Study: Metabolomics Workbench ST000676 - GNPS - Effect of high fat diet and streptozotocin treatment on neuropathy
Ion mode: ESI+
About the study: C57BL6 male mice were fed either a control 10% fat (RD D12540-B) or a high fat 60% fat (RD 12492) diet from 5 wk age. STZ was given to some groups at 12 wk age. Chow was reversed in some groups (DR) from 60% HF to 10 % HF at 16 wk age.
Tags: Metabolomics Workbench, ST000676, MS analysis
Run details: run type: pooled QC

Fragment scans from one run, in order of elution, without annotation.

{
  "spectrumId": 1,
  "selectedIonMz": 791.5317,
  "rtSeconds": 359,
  "mz": [184.073,185.075,369.354,370.357,387.370,404.390,405.394,595.468,608.472,621.481,622.508,650.511,650.531,704.567,704.593,719.456,719.482,732.461,732.556,733.563,745.478,776.594,778.539,779.539,779.577,782.573,783.576,784.588],
  "RelativeIntensity": [49,6,22,22,3,9,10,4,11,7,2,5,2,3,2,3,4,13,8,100,7,2,54,7,3,85,79,4]
}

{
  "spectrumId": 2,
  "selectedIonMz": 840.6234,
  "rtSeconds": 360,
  "mz": [184.073,782.573,840.622],
  "RelativeIntensity": [10,100,35]
}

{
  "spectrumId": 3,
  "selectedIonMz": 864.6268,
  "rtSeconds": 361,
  "mz": [184.073,522.517,806.574,846.632,864.626],
  "RelativeIntensity": [11,2,100,11,52]
}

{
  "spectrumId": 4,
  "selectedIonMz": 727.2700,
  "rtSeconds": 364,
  "mz": [146.982,522.527,544.507,586.492,668.501],
  "RelativeIntensity": [3,4,42,4,100]
}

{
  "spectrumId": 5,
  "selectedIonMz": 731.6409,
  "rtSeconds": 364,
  "mz": [184.073,185.076,186.078,713.591,729.264],
  "RelativeIntensity": [100,35,15,6,3]
}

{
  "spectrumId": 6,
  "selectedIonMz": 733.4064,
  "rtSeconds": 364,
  "mz": [86.097,125.000,184.073,185.076,731.221],
  "RelativeIntensity": [2,5,100,41,9]
}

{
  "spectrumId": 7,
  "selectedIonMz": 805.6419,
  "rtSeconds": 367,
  "mz": [184.073,622.495,746.479,782.571,803.998],
  "RelativeIntensity": [100,5,6,7,5]
}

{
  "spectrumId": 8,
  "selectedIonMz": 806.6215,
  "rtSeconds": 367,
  "mz": [86.097,125.000,184.072,184.857,184.963,185.065,185.169,478.331,496.342,550.330,623.503,804.000],
  "RelativeIntensity": [5,10,100,4,4,7,4,3,9,5,4,33]
}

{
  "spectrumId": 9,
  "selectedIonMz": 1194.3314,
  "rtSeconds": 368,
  "mz": [645.464,645.500,646.471,695.464,751.561,751.599,752.565,753.596,754.538,754.579,755.532,769.489,770.491,777.576,806.576,807.591,828.552,829.559,830.554,1194.333],
  "RelativeIntensity": [3,7,3,8,7,2,7,4,32,4,3,17,2,3,6,3,100,23,3,80]
}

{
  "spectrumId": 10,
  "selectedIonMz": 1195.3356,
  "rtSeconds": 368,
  "mz": [645.489,645.509,751.572,752.588,754.515,754.543,754.578,755.539,755.610,756.559,756.610,769.472,770.450,770.484,770.512,777.591,778.580,780.563,804.566,806.567,807.552,808.574,828.554,829.564,830.530,830.565,830.616,1195.333],
  "RelativeIntensity": [3,2,4,3,4,15,3,13,4,5,3,3,2,3,3,7,5,2,6,10,3,7,59,39,3,12,2,100]
}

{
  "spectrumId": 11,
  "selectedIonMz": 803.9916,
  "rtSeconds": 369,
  "mz": [184.073,185.076,413.269,621.486,745.486,782.567,783.570,784.582],
  "RelativeIntensity": [59,6,5,25,28,96,100,30]
}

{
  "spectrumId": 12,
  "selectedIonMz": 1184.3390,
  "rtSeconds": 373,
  "mz": [184.074,621.474,622.496,745.459,745.488,758.564,758.600,780.556,781.540,781.566,782.571,783.580,804.556,805.559,806.575,828.575,1184.338],
  "RelativeIntensity": [4,3,3,3,9,11,3,9,4,4,53,9,100,23,3,3,41]
}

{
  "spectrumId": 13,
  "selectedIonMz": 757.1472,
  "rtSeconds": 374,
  "mz": [184.073,185.072,185.085,478.337,496.339,755.153],
  "RelativeIntensity": [100,15,6,7,5,4]
}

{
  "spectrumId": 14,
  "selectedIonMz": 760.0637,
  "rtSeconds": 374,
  "mz": [86.097,125.000,184.073,185.076,186.078,497.344,757.153,758.154],
  "RelativeIntensity": [3,8,100,37,8,2,5,3]
}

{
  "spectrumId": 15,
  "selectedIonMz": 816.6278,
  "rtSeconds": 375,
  "mz": [184.073,758.572,816.620],
  "RelativeIntensity": [12,100,26]
}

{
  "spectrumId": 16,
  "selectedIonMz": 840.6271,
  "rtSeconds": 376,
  "mz": [184.073,782.570,840.615],
  "RelativeIntensity": [11,100,29]
}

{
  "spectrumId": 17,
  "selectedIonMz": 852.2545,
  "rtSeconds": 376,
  "mz": [223.064,267.007,281.050,282.051,341.020,342.006,343.007,355.070,356.073,357.074,357.098,371.104,372.094,372.112,373.104,429.084,430.085,431.079,431.096,445.107,446.124,447.123,504.109,579.131,817.191,817.231,817.245,852.253],
  "RelativeIntensity": [3,3,8,2,8,3,2,21,10,14,1,12,4,7,8,4,2,3,6,3,4,7,2,3,6,4,2,100]
}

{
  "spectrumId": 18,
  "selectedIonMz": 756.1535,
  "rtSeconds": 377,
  "mz": [124.997,184.073,185.075],
  "RelativeIntensity": [2,100,13]
}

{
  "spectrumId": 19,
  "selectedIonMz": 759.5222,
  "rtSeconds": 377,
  "mz": [86.097,124.999,184.072,184.857,184.962,185.074,496.340,497.344,503.331,576.509,757.155],
  "RelativeIntensity": [5,11,100,8,5,42,4,6,2,3,26]
}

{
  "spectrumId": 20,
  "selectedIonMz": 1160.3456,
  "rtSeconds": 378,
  "mz": [184.072,597.485,621.484,721.475,722.478,745.479,758.572,759.572,780.553,781.551,782.569,783.567,783.605,804.552,805.555,1160.341],
  "RelativeIntensity": [6,4,3,11,3,5,55,8,100,40,36,3,2,42,4,67]
}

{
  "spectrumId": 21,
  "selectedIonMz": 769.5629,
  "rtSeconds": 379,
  "mz": [184.074,575.506,597.489,721.479,758.572,759.578],
  "RelativeIntensity": [27,2,9,13,100,12]
}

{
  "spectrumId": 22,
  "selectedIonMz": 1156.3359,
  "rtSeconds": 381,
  "mz": [184.075,746.555,746.585,747.559,747.587,758.540,758.572,759.544,759.580,759.616,760.586,768.552,768.586,769.569,780.566,781.574,782.537,784.579,784.606,785.593,786.610,806.557,806.619,807.576,808.583,808.620,830.565,1156.337],
  "RelativeIntensity": [8,4,8,3,6,3,15,4,10,3,7,3,4,9,4,6,3,13,9,11,5,16,2,7,20,6,3,100]
}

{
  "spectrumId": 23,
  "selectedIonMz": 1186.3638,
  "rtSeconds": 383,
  "mz": [184.074,597.487,623.509,722.476,746.572,747.498,748.492,758.573,759.575,780.545,781.540,781.571,782.560,782.590,783.547,784.586,785.594,796.600,804.559,805.533,805.569,806.569,807.570,808.583,809.591,830.568,831.565,1186.352],
  "RelativeIntensity": [9,2,4,2,18,4,2,22,3,47,10,6,9,4,3,63,12,3,15,2,3,80,45,48,8,34,7,100]
}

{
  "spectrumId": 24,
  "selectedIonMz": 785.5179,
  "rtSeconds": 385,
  "mz": [86.097,125.000,184.073,184.961,185.075,523.362,602.523,783.090],
  "RelativeIntensity": [4,9,100,4,44,3,3,20]
}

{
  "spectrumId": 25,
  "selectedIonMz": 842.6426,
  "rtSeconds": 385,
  "mz": [184.073,784.589,842.639],
  "RelativeIntensity": [10,100,29]
}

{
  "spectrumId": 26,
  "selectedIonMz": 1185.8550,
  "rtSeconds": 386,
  "mz": [184.072,747.489,748.478,748.524,758.588,766.561,768.587,780.548,780.569,781.544,781.580,782.588,784.580,785.601,785.649,804.526,804.562,806.573,807.581,808.560,808.600,808.631,822.576,830.558,830.587,831.567,834.600,1185.853],
  "RelativeIntensity": [7,3,3,3,9,5,7,14,12,10,9,5,37,16,3,3,5,73,32,2,11,7,3,5,6,6,5,100]
}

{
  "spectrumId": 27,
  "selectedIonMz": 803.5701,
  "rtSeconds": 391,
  "mz": [184.074,185.077,219.175,220.179,413.267,478.338,479.350,528.356,529.350,601.517,602.551,744.571,745.596,766.568,773.600,774.574,782.569,784.595,785.599,786.513,788.561,794.571,795.575,796.554,796.587,797.607,798.590,803.562],
  "RelativeIntensity": [13,3,2,1,2,2,1,4,2,2,1,2,5,2,2,2,2,4,5,2,3,1,2,2,2,2,2,100]
}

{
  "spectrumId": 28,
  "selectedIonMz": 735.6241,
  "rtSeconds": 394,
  "mz": [86.097,124.999,184.072,185.075,497.344,733.226],
  "RelativeIntensity": [2,5,100,38,2,9]
}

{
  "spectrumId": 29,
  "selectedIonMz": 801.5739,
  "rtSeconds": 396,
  "mz": [184.072,185.076,219.174,742.572,743.578,769.596],
  "RelativeIntensity": [20,2,6,7,100,3]
}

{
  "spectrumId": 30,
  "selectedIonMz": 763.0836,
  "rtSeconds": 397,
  "mz": [125.000,184.073,185.076,186.077,760.164,760.589],
  "RelativeIntensity": [3,100,31,15,2,2]
}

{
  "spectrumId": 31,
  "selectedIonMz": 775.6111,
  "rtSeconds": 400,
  "mz": [184.073,185.074,186.079,385.273,386.276,390.277,391.278,508.282,509.283,599.489,633.520,634.527,723.504,731.506,757.543,760.587,761.596,768.591,772.579,773.579],
  "RelativeIntensity": [25,4,4,84,100,50,42,5,7,3,4,58,5,6,9,35,6,29,4,4]
}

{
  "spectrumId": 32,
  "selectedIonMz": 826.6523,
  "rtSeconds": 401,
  "mz": [184.073,766.589,768.590,808.550],
  "RelativeIntensity": [23,10,100,2]
}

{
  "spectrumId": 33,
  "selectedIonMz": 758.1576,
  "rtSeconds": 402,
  "mz": [124.999,184.073,185.076,740.617,756.204],
  "RelativeIntensity": [3,100,13,4,2]
}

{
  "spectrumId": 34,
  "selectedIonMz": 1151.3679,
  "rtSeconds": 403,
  "mz": [184.072,599.500,723.487,760.586,761.589,782.569,783.571,794.611,1151.362],
  "RelativeIntensity": [6,3,5,81,12,100,13,2,28]
}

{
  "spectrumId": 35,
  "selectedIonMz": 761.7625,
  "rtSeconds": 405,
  "mz": [86.098,125.000,184.073,184.962,185.075,496.340,497.342,578.521,759.164],
  "RelativeIntensity": [4,9,100,3,43,3,4,3,16]
}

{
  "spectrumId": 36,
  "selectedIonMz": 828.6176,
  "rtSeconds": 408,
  "mz": [184.073,770.604,772.590,828.617],
  "RelativeIntensity": [12,14,1,100]
}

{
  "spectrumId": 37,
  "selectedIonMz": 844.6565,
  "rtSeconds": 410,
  "mz": [184.073,786.602,844.650],
  "RelativeIntensity": [11,100,31]
}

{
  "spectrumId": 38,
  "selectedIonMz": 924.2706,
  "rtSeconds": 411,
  "mz": [147.058,184.068,221.084,223.064,266.997,281.050,281.067,297.083,341.019,355.068,371.101,429.088,445.103,445.124,503.093,519.142,526.336,667.148,786.605,786.621,810.625,811.597,837.578,837.616,837.644,864.530,889.232,924.270],
  "RelativeIntensity": [1,1,1,2,3,6,1,1,10,21,16,21,2,9,3,3,2,1,6,1,4,3,1,4,1,2,10,100]
}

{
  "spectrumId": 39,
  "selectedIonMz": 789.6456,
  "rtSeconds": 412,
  "mz": [125.000,184.073,185.076,186.078,187.080,787.092],
  "RelativeIntensity": [3,100,54,41,6,10]
}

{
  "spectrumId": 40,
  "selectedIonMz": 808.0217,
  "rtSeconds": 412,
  "mz": [146.982,184.073,185.078,603.536,625.517,749.512,786.604,787.606,788.603],
  "RelativeIntensity": [3,29,3,9,37,48,75,100,42]
}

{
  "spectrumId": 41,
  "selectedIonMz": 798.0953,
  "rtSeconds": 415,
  "mz": [184.073,185.076,603.532,625.517,626.517,749.508,750.511,786.602,787.602,788.611,798.093],
  "RelativeIntensity": [53,7,2,11,7,14,12,100,92,8,20]
}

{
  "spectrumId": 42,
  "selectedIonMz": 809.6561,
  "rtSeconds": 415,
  "mz": [124.999,146.981,184.073,604.539,625.517,626.520,749.513,750.514,786.598,787.606,791.641,807.062],
  "RelativeIntensity": [2,2,100,5,4,20,4,28,9,2,8,5]
}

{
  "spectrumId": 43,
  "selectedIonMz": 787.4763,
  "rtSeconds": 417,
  "mz": [125.000,184.073,185.075,525.374,785.096],
  "RelativeIntensity": [6,100,43,4,17]
}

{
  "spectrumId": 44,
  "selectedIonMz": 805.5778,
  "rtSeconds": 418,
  "mz": [184.073,185.075,186.078,502.325,504.322,506.361,507.359,603.534,622.463,622.540,622.576,663.430,663.451,718.576,742.577,746.530,746.562,747.601,747.647,765.454,765.483,786.601,787.640,787.679,797.600,800.600,802.636,805.584],
  "RelativeIntensity": [15,4,1,4,1,3,1,2,1,5,1,1,1,3,1,9,3,7,1,1,1,3,2,2,1,1,1,100]
}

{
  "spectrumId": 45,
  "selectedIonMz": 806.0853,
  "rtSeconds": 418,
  "mz": [184.073,185.075,502.325,503.340,506.356,603.554,622.562,623.494,651.559,663.922,665.534,746.513,746.554,747.503,747.556,747.604,747.630,748.592,774.603,780.550,786.612,787.644,796.577,797.586,803.668,803.997,804.053,806.078],
  "RelativeIntensity": [87,6,5,4,8,3,4,6,2,4,3,9,4,11,5,10,10,5,4,4,6,6,5,5,5,5,4,100]
}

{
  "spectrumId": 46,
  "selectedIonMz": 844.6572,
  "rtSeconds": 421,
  "mz": [184.072,786.600],
  "RelativeIntensity": [13,100]
}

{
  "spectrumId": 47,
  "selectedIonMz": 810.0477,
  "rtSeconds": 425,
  "mz": [184.073,750.505,784.591,786.612],
  "RelativeIntensity": [100,2,2,4]
}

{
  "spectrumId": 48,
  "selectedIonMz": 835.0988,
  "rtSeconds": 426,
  "mz": [146.981,184.072,491.247,629.550,630.552,651.531,652.535,747.611,775.526,776.528,812.616,832.943,835.099],
  "RelativeIntensity": [8,15,2,12,11,55,71,3,60,100,12,5,18]
}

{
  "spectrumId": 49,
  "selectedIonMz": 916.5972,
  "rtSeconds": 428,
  "mz": [184.073,651.543,762.612,775.509,775.541,775.554,784.583,795.621,801.598,831.937,834.536,834.601,881.676,916.609],
  "RelativeIntensity": [2,3,4,3,3,3,4,1,2,2,2,61,1,100]
}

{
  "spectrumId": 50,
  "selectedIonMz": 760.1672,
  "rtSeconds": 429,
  "mz": [125.000,184.073,185.076,742.631,758.217],
  "RelativeIntensity": [3,100,15,5,3]
}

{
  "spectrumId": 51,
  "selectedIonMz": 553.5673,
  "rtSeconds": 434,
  "mz": [252.269,253.272,264.269,265.273,282.280,283.283,505.518,517.519,535.528],
  "RelativeIntensity": [8,8,66,68,11,12,7,24,100]
}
